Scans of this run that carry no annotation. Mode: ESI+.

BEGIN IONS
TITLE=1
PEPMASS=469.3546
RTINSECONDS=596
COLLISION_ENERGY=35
321.051 23
365.189 28
378.875 40
380.083 17
381.065 21
394.092 24
422.794 94
424.779 23
450.984 100
453.109 29
END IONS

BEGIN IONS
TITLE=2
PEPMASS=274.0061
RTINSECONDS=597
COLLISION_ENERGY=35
186.857 68
188.907 49
212.113 45
228.109 47
230.007 81
232.255 46
232.908 88
246.199 91
255.321 64
256.153 100
END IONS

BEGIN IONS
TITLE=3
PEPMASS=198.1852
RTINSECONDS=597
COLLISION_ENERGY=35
86.123 23
93.088 38
97.108 100
107.043 66
128.166 22
156.080 21
163.107 22
170.076 19
180.040 75
181.141 12
END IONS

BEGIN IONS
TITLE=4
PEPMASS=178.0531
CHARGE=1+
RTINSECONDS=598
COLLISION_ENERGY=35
88.050 100
114.041 6
160.057 32
END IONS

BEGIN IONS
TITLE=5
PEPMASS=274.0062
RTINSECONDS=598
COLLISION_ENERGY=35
186.992 74
187.960 36
188.975 82
212.143 47
228.067 67
230.037 36
232.973 100
246.174 82
250.918 46
256.158 88
END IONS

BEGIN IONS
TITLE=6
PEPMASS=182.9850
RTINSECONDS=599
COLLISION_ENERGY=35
141.951 100
159.919 2
END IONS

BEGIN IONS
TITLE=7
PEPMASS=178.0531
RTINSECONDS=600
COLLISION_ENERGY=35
88.078 100
114.150 6
160.044 32
END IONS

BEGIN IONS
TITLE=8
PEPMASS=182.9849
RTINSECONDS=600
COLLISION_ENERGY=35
141.957 100
END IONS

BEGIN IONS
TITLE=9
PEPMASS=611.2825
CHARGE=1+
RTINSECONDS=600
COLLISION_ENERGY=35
195.093 12
366.198 13
397.239 44
398.213 98
399.193 17
437.125 15
448.179 42
449.211 100
450.291 15
578.273 33
END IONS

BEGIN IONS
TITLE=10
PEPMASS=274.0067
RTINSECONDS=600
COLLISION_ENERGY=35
187.042 50
188.089 23
189.021 42
212.095 33
215.151 16
228.090 54
231.925 41
232.878 100
246.008 72
255.955 67
END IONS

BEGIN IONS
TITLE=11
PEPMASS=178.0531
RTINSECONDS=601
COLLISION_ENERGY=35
88.069 100
114.116 5
132.048 2
160.032 36
END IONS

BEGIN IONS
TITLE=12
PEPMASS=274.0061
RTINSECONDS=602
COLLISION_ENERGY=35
187.002 35
188.996 24
212.105 22
228.039 42
229.945 32
232.026 26
232.934 65
246.120 60
250.971 18
256.091 100
END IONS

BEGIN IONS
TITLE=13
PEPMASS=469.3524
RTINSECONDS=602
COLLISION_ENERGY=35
378.934 19
381.026 20
395.092 17
419.729 20
422.760 100
424.914 20
433.079 16
450.863 94
452.742 30
453.723 25
END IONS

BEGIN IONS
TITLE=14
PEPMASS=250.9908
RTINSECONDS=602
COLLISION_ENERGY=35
136.058 15
172.985 12
174.045 22
204.945 27
209.035 16
209.989 17
222.966 18
232.923 100
234.990 87
243.153 18
END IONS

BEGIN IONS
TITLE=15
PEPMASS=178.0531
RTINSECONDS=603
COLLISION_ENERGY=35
114.123 20
132.153 6
160.139 100
END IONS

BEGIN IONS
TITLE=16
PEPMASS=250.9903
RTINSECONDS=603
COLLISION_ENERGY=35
136.069 23
174.202 31
204.950 38
209.080 18
209.994 23
222.921 28
232.253 24
233.074 100
234.997 94
243.128 20
END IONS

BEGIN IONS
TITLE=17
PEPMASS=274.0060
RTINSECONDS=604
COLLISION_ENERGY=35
186.920 27
189.027 17
210.043 17
212.041 25
228.131 81
232.957 65
246.158 100
256.122 78
256.785 16
257.947 24
END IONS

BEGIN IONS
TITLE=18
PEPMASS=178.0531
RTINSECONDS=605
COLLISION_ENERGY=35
88.053 100
114.122 6
160.024 35
END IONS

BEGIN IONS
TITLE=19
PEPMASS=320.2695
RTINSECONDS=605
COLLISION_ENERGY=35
235.113 10
256.024 29
273.983 78
276.043 12
279.028 44
289.686 13
296.839 16
302.031 100
303.044 19
305.073 12
END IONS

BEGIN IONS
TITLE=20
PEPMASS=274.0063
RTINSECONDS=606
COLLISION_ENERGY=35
186.975 22
189.058 21
212.024 32
214.126 23
228.155 61
229.962 21
232.954 31
246.078 66
256.180 100
258.928 21
END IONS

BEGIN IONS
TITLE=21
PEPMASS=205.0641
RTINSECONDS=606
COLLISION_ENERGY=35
159.035 96
188.028 100
END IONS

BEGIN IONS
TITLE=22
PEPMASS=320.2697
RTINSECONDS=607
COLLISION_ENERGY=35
256.196 20
260.024 11
262.922 12
274.053 48
275.136 9
279.085 17
293.013 12
297.242 13
301.988 100
303.063 39
END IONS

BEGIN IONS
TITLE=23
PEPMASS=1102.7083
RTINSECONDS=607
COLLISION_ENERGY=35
339.147 10
485.370 15
486.384 19
504.386 8
647.306 31
648.436 27
665.298 100
666.306 99
1044.618 30
1084.630 49
END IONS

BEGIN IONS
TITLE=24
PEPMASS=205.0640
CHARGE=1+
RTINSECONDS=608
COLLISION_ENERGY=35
159.056 92
188.001 100
END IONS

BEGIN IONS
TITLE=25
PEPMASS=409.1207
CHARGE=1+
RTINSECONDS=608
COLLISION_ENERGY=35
159.112 3
188.034 4
205.011 100
END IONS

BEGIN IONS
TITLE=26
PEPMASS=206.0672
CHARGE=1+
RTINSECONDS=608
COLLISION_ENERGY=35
159.118 16
160.071 90
189.078 100
END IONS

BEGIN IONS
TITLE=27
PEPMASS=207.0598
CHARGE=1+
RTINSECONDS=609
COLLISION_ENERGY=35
159.058 8
160.107 8
161.074 91
189.136 12
190.027 100
END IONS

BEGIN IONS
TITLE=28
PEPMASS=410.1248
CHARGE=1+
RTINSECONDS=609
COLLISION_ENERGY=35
188.098 6
189.085 4
205.079 100
206.131 69
259.021 2
322.864 3
341.936 8
346.118 2
391.098 7
392.191 4
END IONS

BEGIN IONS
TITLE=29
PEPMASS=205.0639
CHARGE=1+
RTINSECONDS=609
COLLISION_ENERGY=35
159.067 92
187.982 100
END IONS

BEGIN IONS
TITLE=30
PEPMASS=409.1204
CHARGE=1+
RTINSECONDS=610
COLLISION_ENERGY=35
159.158 3
188.110 5
205.070 100
END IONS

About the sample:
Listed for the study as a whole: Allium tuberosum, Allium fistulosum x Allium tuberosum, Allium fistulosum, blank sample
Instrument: LTQ-FT (Thermo Fisher Scientific)
This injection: organism: Allium fistulosum x Allium tuberosum; tissue: leaf; cultivar: Nakamidori
Dataset: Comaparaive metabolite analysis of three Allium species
